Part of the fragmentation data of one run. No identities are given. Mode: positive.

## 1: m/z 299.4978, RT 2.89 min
100.9962;49|110.0719;79|123.0469;39|129.1002;100|147.0196;45|150.0661;41|157.0824;46|158.1218;43|159.1043;51|163.9658;43|178.0692;41|199.9265;39|203.9112;48|206.0910;42|209.1105;48|210.1190;50|222.1461;42|227.0902;55|227.1185;68|229.0963;52|230.1216;45|231.0857;42|235.1331;43|239.9365;47|242.2077;43|243.9670;40|248.9441;70|251.9139;47|251.9519;41|252.8847;47|257.2551;49|264.9066;41|276.9511;62|279.1086;49|287.1805;52|289.8986;40

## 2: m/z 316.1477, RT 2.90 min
110.0732;63|123.0424;44|129.1070;43|140.9564;45|152.0753;42|166.0519;45|168.1074;48|179.1437;52|180.8767;51|180.9463;70|196.1233;51|199.1029;42|207.0722;49|212.9144;43|221.9237;54|234.9035;48|243.1719;42|243.9142;53|248.9629;50|250.9400;56|253.0873;52|256.7702;57|257.1633;100|257.9451;46|260.1071;46|263.9135;50|269.9231;48|272.1319;49|275.1475;44|278.0570;42|284.8850;44|290.9025;43|301.1162;47|313.1909;42

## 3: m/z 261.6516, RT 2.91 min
106.9661;37|111.0952;36|120.0842;38|124.9740;88|126.0385;32|129.1022;100|133.9800;62|134.9840;48|136.0752;32|143.9964;77|148.1172;38|156.0788;31|161.9866;37|163.9713;33|164.9715;31|170.0794;31|172.9621;33|173.0328;32|176.0697;38|180.0986;35|182.9785;31|183.9868;33|188.0256;31|192.0183;36|192.1497;34|193.8916;32|200.9280;86|209.0928;55|212.9325;35|218.9388;35|220.9034;34|220.9412;33|226.9254;34|227.1005;45|236.9512;64|244.9311;31

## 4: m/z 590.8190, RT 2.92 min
127.0886;53|129.1069;59|156.0777;51|189.1380;53|204.0846;50|209.0846;53|231.0948;55|247.0542;47|335.1278;49|365.0869;48|397.8355;55|425.2332;52|431.1966;52|432.2800;51|444.2079;50|452.8187;57|457.4849;46|460.1578;60|465.8448;50|470.6595;48|472.1460;62|472.2628;59|477.7497;53|478.8422;55|508.8378;55|515.3004;52|516.8240;57|521.2493;46|524.1569;46|524.7448;73|537.1187;68|538.5339;48|568.2559;57|582.8130;66|584.2794;54|590.8137;100

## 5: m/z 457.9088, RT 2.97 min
110.0707;25|118.0858;43|128.0453;18|129.1017;53|138.0581;19|143.1149;20|159.0771;25|166.0614;23|201.1017;19|215.1426;21|220.1116;18|237.1354;40|251.1406;28|260.0975;18|266.1492;26|280.1429;24|289.1570;19|308.1631;19|314.1787;20|317.1622;34|321.6605;33|327.1451;21|338.9130;19|352.2013;23|356.1442;18|363.1671;19|371.6944;37|372.6628;20|380.1995;100|380.6991;29|390.1206;21|391.1433;19|415.2176;20|421.1350;19|427.2342;19|451.2661;27

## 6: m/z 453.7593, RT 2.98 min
118.0890;23|120.0828;13|129.1009;74|136.0759;25|155.0813;47|165.0993;13|183.0764;16|183.1445;19|199.1044;19|200.1033;32|207.1106;100|217.1202;86|218.1209;49|219.1220;15|235.1081;18|239.1501;16|240.1371;15|299.1130;13|299.2438;13|324.1114;13|328.2247;16|328.3314;13|332.1578;13|345.2529;16|372.2173;22|376.2351;14|386.2119;21|389.0954;14|389.1866;21|391.3166;13|394.7113;22|416.1935;18|416.5122;15|417.1815;16|436.7396;13|440.2153;14

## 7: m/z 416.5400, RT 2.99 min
99.0535;47|101.0702;54|129.1017;65|141.0675;70|157.1333;58|169.0971;68|173.1297;46|189.0203;46|189.0887;73|198.0911;49|201.0961;51|203.1304;53|205.1236;80|237.1459;46|268.1673;55|272.1251;77|285.1284;71|286.1335;44|321.6831;52|325.2015;45|325.3343;58|330.7086;50|338.1476;45|339.1731;52|339.8312;47|342.3657;45|348.1939;48|352.4254;50|356.1752;48|357.6905;56|368.8422;100|374.1973;48|374.8636;46|374.8906;44|378.1461;50|387.7186;50

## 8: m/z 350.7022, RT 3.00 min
110.0719;100|115.0909;32|116.0703;30|129.1027;83|136.0729;21|148.0566;26|150.0954;23|157.1115;22|166.0625;39|169.1359;25|173.1349;22|181.1072;55|183.1509;24|200.1461;22|201.1233;70|205.1065;25|209.0999;52|221.1062;22|230.0884;22|234.1261;29|242.1519;23|246.0511;23|254.1649;22|257.8907;23|272.8922;21|279.1465;28|283.0840;23|283.7742;25|297.6863;28|302.8897;30|312.3904;27|313.1709;37|318.8978;24|337.2014;23|348.1787;22|349.1858;71

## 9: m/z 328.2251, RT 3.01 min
110.0711;52|123.0866;31|135.0117;54|137.0707;32|139.0936;30|140.9163;31|141.0652;33|151.0453;33|169.0903;30|170.0612;34|183.1482;31|184.0327;31|188.1457;31|194.0635;39|202.9546;36|205.8968;35|216.9261;31|220.0982;34|221.0647;38|225.0626;39|227.8851;36|228.2596;40|229.9918;32|238.1118;37|242.9144;36|244.9254;51|245.8954;43|246.9416;31|252.9048;33|253.8795;39|255.1908;35|255.8812;33|257.8875;39|263.9060;100|269.9315;46|280.9483;58

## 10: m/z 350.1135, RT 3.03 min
110.0704;72|120.0834;86|122.0158;49|122.0796;51|129.1012;77|147.0444;77|150.1027;54|155.0809;91|214.0825;81|219.1426;53|223.0820;55|230.1216;52|236.1199;52|236.9126;63|238.1272;50|241.8814;49|243.8676;90|244.1318;49|252.9195;54|254.1416;86|254.8984;56|257.0732;49|261.0677;56|272.8908;100|278.0636;55|278.9903;52|284.8754;67|290.8917;53|300.9311;51|302.8246;51|304.1005;49|315.0922;55|320.1528;60|332.1252;50|341.1075;52|348.1261;67

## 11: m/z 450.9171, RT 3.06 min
110.0697;68|126.0542;44|129.1042;74|136.0762;65|159.0829;47|165.0584;67|199.0737;51|203.0765;47|209.1110;44|212.1172;100|213.1626;49|214.1266;44|217.1201;66|233.1232;45|243.1346;44|248.7620;46|251.1407;45|272.9007;54|285.1538;46|298.1260;45|300.0845;51|326.1497;45|335.8496;44|351.8876;48|359.6542;49|364.8512;59|375.7967;55|383.7668;44|392.1910;46|394.6844;56|414.8527;47|416.6758;47|424.1996;59|441.4396;53|443.2017;58|449.2092;46

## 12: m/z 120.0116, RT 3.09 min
100.9522;25|103.0526;45|116.9328;100

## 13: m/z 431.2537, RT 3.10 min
108.0495;16|120.0827;20|129.1020;20|133.0856;100|143.1244;15|157.1352;32|169.0997;15|177.1121;31|178.1166;19|183.1172;32|185.1274;58|210.1652;16|215.1382;20|223.1736;15|229.1203;62|230.1207;31|231.1250;15|241.1317;20|243.1366;28|247.1312;21|257.0081;14|263.1284;14|294.9045;31|299.1440;16|303.8749;16|311.0812;15|312.9143;18|320.0717;15|330.9242;20|335.8678;14|375.1527;16|395.1368;14|404.7165;15|415.2538;61|416.2637;33|421.1759;14

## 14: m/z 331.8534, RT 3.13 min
112.0875;79|113.0885;54|115.0867;89|120.0810;61|136.0765;91|154.1529;45|173.1300;100|196.1167;46|205.0552;57|212.9178;51|213.1329;58|214.9138;51|232.8863;46|237.0290;47|242.9082;53|242.9299;52|248.0017;49|248.0750;49|248.9127;51|252.0183;45|253.1635;56|254.8793;51|269.9171;64|270.9163;70|272.8941;46|287.8926;51|290.8990;95|291.9047;48|318.1057;55|325.0810;52|325.1692;47|328.1908;45|330.1514;45

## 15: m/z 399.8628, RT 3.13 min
110.0714;69|129.1046;72|132.1022;49|143.0458;49|171.0749;57|178.0904;52|182.0832;52|187.1096;100|191.1220;48|209.0962;54|209.1364;50|211.1097;55|215.1403;49|243.9328;55|258.9946;48|282.9099;61|285.0160;54|290.8979;48|291.9489;50|294.8568;57|296.0301;54|296.3178;48|298.9242;49|302.2085;48|316.9780;51|322.1866;81|331.1140;50|331.2118;50|333.1052;55|336.7036;54|338.9066;48|341.1663;51|342.2000;48|355.8110;52|370.6792;48|379.2150;59

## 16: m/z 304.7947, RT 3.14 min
97.9927;34|130.0266;42|163.0776;30|173.0537;33|188.9847;33|201.1251;47|215.8348;31|227.8839;50|230.9339;31|233.1263;34|239.0341;34|242.1147;36|250.1199;31|251.1186;32|251.9077;30|255.1113;33|258.1209;39|262.9351;39|263.9068;100|266.2025;32|270.9316;31|276.1156;35|281.1419;34|289.1213;31|291.1096;38|298.1248;61|299.1268;44|300.8952;33

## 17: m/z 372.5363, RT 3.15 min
110.0727;100|111.0700;33|120.0807;70|129.1004;49|130.0679;32|138.0908;31|141.1016;41|149.0779;31|159.0943;33|166.0571;33|167.1154;34|170.0570;39|198.9653;62|212.9209;31|220.0952;32|223.1576;55|236.1137;31|243.8645;31|251.1570;46|272.0794;35|277.1067;43|283.9038;38|299.7122;32|307.1274;31|313.1487;54|314.9333;34|319.1609;31|321.8967;49|323.9609;33|330.9204;55|344.1947;31|348.4019;32|350.1351;37|352.0332;32|354.8897;83|366.2020;34

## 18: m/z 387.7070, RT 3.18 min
118.0869;51|129.1029;55|129.1408;27|159.0750;45|161.0785;27|181.0721;25|187.0706;100|197.1296;28|213.0867;28|215.1337;32|219.0807;31|240.0968;27|240.7973;32|242.2014;27|254.9778;26|258.1108;55|262.7813;25|271.9349;26|298.2772;27|299.1337;36|299.9018;33|300.9090;28|312.9163;34|313.1542;29|323.2377;41|329.9815;28|331.8641;45|332.9636;27|337.9061;40|339.8662;29|341.1468;39|341.6701;29|358.1875;28|368.1117;27|370.8780;32|380.6775;28

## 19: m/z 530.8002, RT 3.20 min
129.1049;18|171.0827;17|173.1280;19|185.1707;41|186.1175;17|201.1234;22|203.1059;100|205.1065;20|215.1386;67|216.1098;20|227.1165;18|271.0692;22|286.1774;29|299.1681;17|316.1864;37|319.1751;18|328.2235;46|349.6996;19|351.6786;18|352.6982;17|357.8750;17|376.1942;17|394.6899;18|407.6887;17|410.8049;19|435.4762;19|438.8717;18|442.4981;17|457.7915;19|461.9013;18|462.8813;21|471.1283;22|472.4617;21|473.2253;17|474.7369;17|480.5044;31

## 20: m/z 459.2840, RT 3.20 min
101.0762;43|110.0691;100|115.0572;38|120.0815;65|123.0734;35|129.1024;46|133.0877;36|136.0776;40|141.0675;35|159.0742;37|166.0981;37|177.1144;43|185.1636;40|201.1304;36|215.1366;60|231.0994;38|249.9122;38|251.1565;37|258.1113;40|278.9138;40|300.1603;37|308.1362;36|322.0759;35|324.6669;36|332.8909;36|342.1595;39|345.8804;35|366.2172;40|366.3582;36|372.1520;45|392.1832;36|393.6507;40|406.1752;38|414.8486;50|418.1855;44|452.1921;36

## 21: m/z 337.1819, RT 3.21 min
110.0735;50|138.0715;38|141.1081;17|152.0714;22|157.0622;17|162.0221;18|169.0978;33|184.0993;19|186.1229;47|187.1271;23|237.1347;25|238.1057;19|242.9206;21|249.1168;18|255.1431;41|257.1521;26|258.0166;100|258.9401;19|260.9263;22|262.1042;17|263.8793;18|264.1154;18|270.9189;17|270.9709;30|272.8842;18|274.8951;22|276.8997;32|279.8553;22|282.1249;24|283.1261;18|287.7812;17|294.9024;53|295.9205;18|298.8859;17|324.1685;19|329.1541;21

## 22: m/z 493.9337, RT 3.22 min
128.0687;38|141.1006;34|174.1315;34|181.0989;35|187.1152;57|195.1212;38|215.1377;69|216.1478;56|219.1137;43|235.1835;100|255.1476;49|287.2008;36|314.6578;36|360.2055;37|370.0931;39|384.8242;38|392.9048;34|399.8387;35|400.2407;48|404.8566;36|406.9376;48|407.2134;43|413.2183;40|416.8941;46|421.8296;38|422.8889;43|430.3333;39|433.1949;35|433.2695;35|435.1689;35|439.0010;36|453.8102;40|460.7258;42|461.2471;35|480.2717;34|481.7558;37

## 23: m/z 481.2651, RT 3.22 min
93.0697;11|110.0708;21|120.0818;23|129.1030;15|136.0746;15|153.1045;12|169.0919;10|184.0624;9|185.1223;9|204.1272;10|216.1429;9|275.0815;13|290.6920;10|292.1393;10|300.1234;9|303.1676;10|306.9425;11|334.8474;9|343.1542;10|343.2243;10|350.2096;10|361.1542;10|369.0907;9|370.6715;10|373.1855;9|374.9330;10|379.8935;9|382.1934;10|384.1958;10|394.8387;9|395.0537;11|449.3358;11|463.3010;9|474.2023;10|478.1891;10|481.2641;100

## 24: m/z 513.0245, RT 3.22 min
156.1161;6|175.9483;6|200.1433;6|229.1113;5|229.1595;5|233.1688;6|245.1248;6|256.0163;100|257.0193;15|258.0148;49|259.0174;12|260.0105;16|285.1505;6|288.1966;5|303.1156;6|328.2052;6|341.6775;5|355.2256;6|403.1965;6|411.6767;7|414.8891;7|417.6747;7|424.4825;6|426.8353;6|439.7018;7|445.3621;6|454.9556;5|456.8144;6|462.8770;5|464.7501;6|465.1835;6|469.4816;7|472.9550;6|493.7947;6|509.8799;7|511.2721;54

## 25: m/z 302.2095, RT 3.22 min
101.9464;42|132.1045;70|143.0863;46|143.9756;49|150.0515;46|152.0621;57|157.0500;65|179.0079;45|186.1419;43|196.9091;61|198.9100;45|206.0453;46|212.9202;48|213.0603;44|221.9377;47|222.0305;50|222.9448;54|230.8770;44|230.9375;57|234.9805;46|244.1411;43|245.0438;44|245.8732;43|246.9416;46|248.9472;100|252.9448;43|253.0620;43|256.0913;43|258.9241;47|261.9270;56|269.9132;46|269.9367;67|270.9382;48|292.8269;55|294.9217;43|299.9052;43

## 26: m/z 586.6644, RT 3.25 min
127.0393;27|131.0827;51|159.0774;100|213.1649;28|215.1423;57|257.1301;28|258.1433;28|272.1586;29|369.2016;30|372.2019;27|378.8159;28|452.5307;30|454.4803;31|473.2147;48|482.2946;41|489.3689;32|491.6609;30|494.2901;27|494.9363;29|499.2493;30|508.1646;28|517.6569;29|518.7714;28|526.7252;35|527.6483;29|529.2633;27|529.7854;27|541.2656;68|542.2780;38|549.3161;30|549.7733;31|552.7031;29|557.6409;27|576.3257;34|580.2971;28|580.9935;29

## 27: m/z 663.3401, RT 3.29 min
143.0744;7|169.0974;53|181.0962;6|189.1232;12|198.1202;6|215.0986;7|215.1320;10|217.1467;6|243.1408;6|248.9567;7|249.1270;9|250.1230;11|252.1313;6|259.1114;6|268.1277;6|269.1721;6|270.1488;12|277.1201;10|286.1778;100|287.1811;33|288.1854;7|316.1352;7|360.1518;8|369.2192;16|372.1981;6|378.1719;6|386.2192;7|387.2252;13|457.2104;7|526.5060;6|528.2839;6|537.1493;8|585.4971;6|598.2892;6|606.8728;8|627.3051;7

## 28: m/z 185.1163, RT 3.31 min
88.9548;40|97.9585;52|97.9927;27|101.9509;23|109.8505;9|111.9653;37|113.9654;23|114.9650;33|115.9697;40|116.9342;19|116.9732;7|118.9315;12|121.9411;24|124.9528;27|124.9735;96|125.0128;22|125.9738;9|128.9689;35|129.0729;21|133.9783;99|134.0883;16|134.1298;6|134.9411;28|136.9449;29|137.9459;34|138.9512;28|142.9862;100|143.9828;39|147.9259;35|152.9617;34|156.9628;31|159.9716;25|168.9626;9|170.9214;26|172.9700;23|176.9026;33

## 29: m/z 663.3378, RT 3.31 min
120.0780;18|137.0777;17|158.0893;16|169.0959;45|199.1113;30|201.1299;18|215.1424;28|253.1548;16|259.1076;16|275.0980;16|277.1169;16|285.1404;22|286.1767;100|287.1821;32|288.1358;16|297.1680;19|318.0951;16|330.1731;16|331.1684;18|332.1685;16|358.1989;19|360.1760;16|365.1782;20|378.1632;18|380.6891;16|381.6916;20|387.2339;20|462.2692;17|499.8409;16|525.3194;19|563.3467;19|602.7859;16|607.2307;17|642.3077;18|653.3708;17|659.8986;17

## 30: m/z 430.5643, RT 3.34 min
102.0590;45|128.1070;49|129.1030;90|136.0743;78|147.0473;51|169.1385;50|173.1234;44|182.0536;45|189.1270;58|199.1815;70|227.1074;44|228.9427;45|240.1331;66|246.1760;46|251.1017;44|251.1516;100|286.1393;46|286.7794;52|294.1907;43|306.1550;46|321.0837;52|340.7216;46|348.9407;50|355.1678;54|361.1504;45|364.1559;48|365.6652;50|366.6896;97|370.8941;58|372.6924;44|376.9280;48|381.2057;44|384.0827;46|393.8719;44|395.1655;43|401.8469;44

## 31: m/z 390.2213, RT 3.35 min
118.0846;100|120.0783;38|129.1045;27|132.0986;38|149.0225;32|159.1141;35|197.9476;26|205.1217;86|208.1246;25|217.0982;42|223.1647;25|244.1277;54|246.2228;28|261.1690;37|270.8759;28|273.1276;32|294.8704;28|296.2027;27|296.9897;28|300.1224;26|301.2751;26|306.9112;28|312.1106;28|313.1346;25|318.1519;34|321.8723;26|332.1996;31|340.1835;39|342.8741;32|343.8957;27|356.8871;27|367.7041;29|373.1902;62|377.8404;27|382.1563;28|382.6993;27

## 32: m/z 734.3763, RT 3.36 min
129.1069;45|201.0961;40|212.1288;36|216.1010;51|230.1669;47|273.1177;38|286.1783;100|287.1840;50|320.1536;37|348.1560;43|349.1571;41|355.1844;39|387.2306;39|408.7583;59|421.2251;37|436.2157;42|449.2137;49|450.2108;54|456.3151;36|466.3217;56|482.3063;37|486.8450;42|515.2959;40|523.5192;40|541.6328;39|546.3209;39|560.7470;38|566.1466;47|581.3198;39|604.2722;45|617.1974;42|622.7524;38|635.2306;39|637.7964;38|658.3810;45|723.9106;40

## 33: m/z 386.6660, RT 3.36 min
183.1105;74|187.1506;51|213.0806;48|217.9070;55|254.8730;50|269.9203;57|271.1511;55|282.9032;49|287.9365;50|288.0615;62|292.9904;54|294.1190;47|299.9068;100|306.9340;48|309.9170;49|318.6702;55|329.8853;58|330.8896;58|332.3791;55|334.2031;54|336.8789;48|337.1269;87|340.3874;56|341.2361;54|343.3902;52|344.1060;49|345.1479;55|351.1476;57|353.6707;49|355.8298;54|358.3608;49|365.6652;61|367.3683;47|368.8895;52|371.1984;52|384.1959;47

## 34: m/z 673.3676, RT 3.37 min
110.0697;27|118.0843;21|129.1046;21|136.0776;21|159.1094;25|172.1177;21|186.0767;25|244.1225;21|250.1199;21|261.0967;23|299.0821;29|302.1047;24|316.1175;21|340.1561;27|352.2013;21|358.1394;21|430.1558;22|430.2672;23|431.1387;25|503.1970;25|508.5281;24|527.0313;22|535.3058;23|535.7433;37|536.2686;23|544.5826;30|549.3021;28|578.7315;21|586.9620;26|599.2924;22|607.7605;30|616.4412;28|621.2584;26|629.3189;31|655.3970;22|673.3658;100

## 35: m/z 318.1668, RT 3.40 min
114.0748;55|124.0379;58|124.0822;57|129.0729;61|140.9257;59|159.0868;61|175.0571;55|180.9525;81|184.9437;53|195.9255;59|198.9607;67|204.0846;56|222.8972;59|225.7917;55|230.0824;69|230.9297;53|232.1185;76|232.9303;64|233.9505;77|234.8982;67|240.1461;69|240.9456;68|251.1313;69|252.0973;56|252.9449;59|256.9456;60|258.9337;69|268.9077;83|269.0023;53|277.8811;56|281.0885;74|282.1439;65|290.9092;53|295.1234;55|296.9382;79|309.0994;100

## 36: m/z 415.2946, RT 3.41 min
98.0597;29|110.0734;54|118.0865;33|129.0662;28|129.1011;30|136.0729;41|139.9705;31|143.1194;100|171.0619;29|171.1169;31|171.1400;30|172.1151;36|184.1164;35|186.0930;28|213.0835;29|227.1185;37|244.1007;29|248.1597;27|252.8689;29|253.1665;28|266.0563;29|276.1174;30|282.1907;34|284.0794;38|285.1000;31|286.8805;32|302.9016;34|303.1953;29|312.9057;28|320.1358;30|320.8980;40|333.8793;32|334.1594;28|348.8738;30|359.8883;30|370.8960;34

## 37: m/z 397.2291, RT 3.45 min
102.0530;30|109.0282;23|120.0818;80|128.1048;30|129.1027;62|132.0988;39|133.1038;28|166.0860;29|173.1282;100|199.1253;23|244.1259;42|245.1331;27|267.1450;23|289.0487;25|290.8515;25|303.1260;30|308.9227;23|311.7837;28|320.8983;29|321.3833;24|322.8585;23|343.1432;24|347.0844;27|354.9013;27|355.9086;31|357.8599;24|361.0861;24|361.2587;28|366.7239;24|369.3661;26|371.1506;28|376.1324;23|389.9281;24|391.1919;59|392.9048;23|395.1892;29

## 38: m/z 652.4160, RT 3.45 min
131.0676;40|133.0865;100|134.0883;38|136.0759;26|144.1190;27|173.1278;38|177.1105;51|178.1170;40|201.1233;26|211.1444;24|218.0979;26|221.1431;24|225.1044;25|233.1020;25|237.1332;25|261.1514;24|262.1203;29|294.1497;26|310.1412;24|326.1762;44|339.2061;25|358.1649;29|359.1713;40|368.8690;25|377.7050;25|429.1616;26|469.2444;27|474.2587;29|511.9717;25|527.2232;28|544.8287;31|546.2372;39|601.1501;30|602.5953;27|624.3378;30|626.2518;25

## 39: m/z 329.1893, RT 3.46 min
120.0824;37|129.1013;40|133.0831;100|140.1448;35|141.1503;39|146.1257;37|159.0943;34|163.1514;40|164.9254;41|166.0802;38|177.1621;35|188.0939;46|190.9267;49|194.9350;34|202.8894;40|209.0645;45|209.8883;37|211.0663;48|211.9856;70|224.8447;48|225.0954;35|231.7851;43|240.9363;38|242.9264;35|249.8933;41|256.9488;38|262.9297;85|268.9272;38|269.9236;40|271.1053;35|276.1303;34|280.9417;38|290.9082;40|295.9068;37|299.8983;37|310.1307;42

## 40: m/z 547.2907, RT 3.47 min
110.0715;54|129.0999;52|136.0827;32|148.0784;38|159.0918;100|170.0638;30|173.0933;50|195.1018;30|201.1243;30|219.1485;32|245.0965;71|262.1236;30|267.1938;33|272.1735;65|279.1931;39|300.1704;45|311.2357;32|324.9073;30|341.1810;36|348.9891;45|355.1600;39|392.8495;58|409.1527;30|409.1989;43|415.7936;40|424.1791;33|425.1963;33|432.8595;34|436.7396;32|466.9580;31|471.4803;32|477.2148;32|479.2037;36|511.1255;30|525.7209;32|537.7814;32

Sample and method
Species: Homo sapiens
Acquired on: maXis
Preparation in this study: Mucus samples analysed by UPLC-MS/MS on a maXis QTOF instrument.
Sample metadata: material: sinus mucus
Study: CF sinusitis samples
Tags: cystic fibrosis, sinusitis, sputum
Accession: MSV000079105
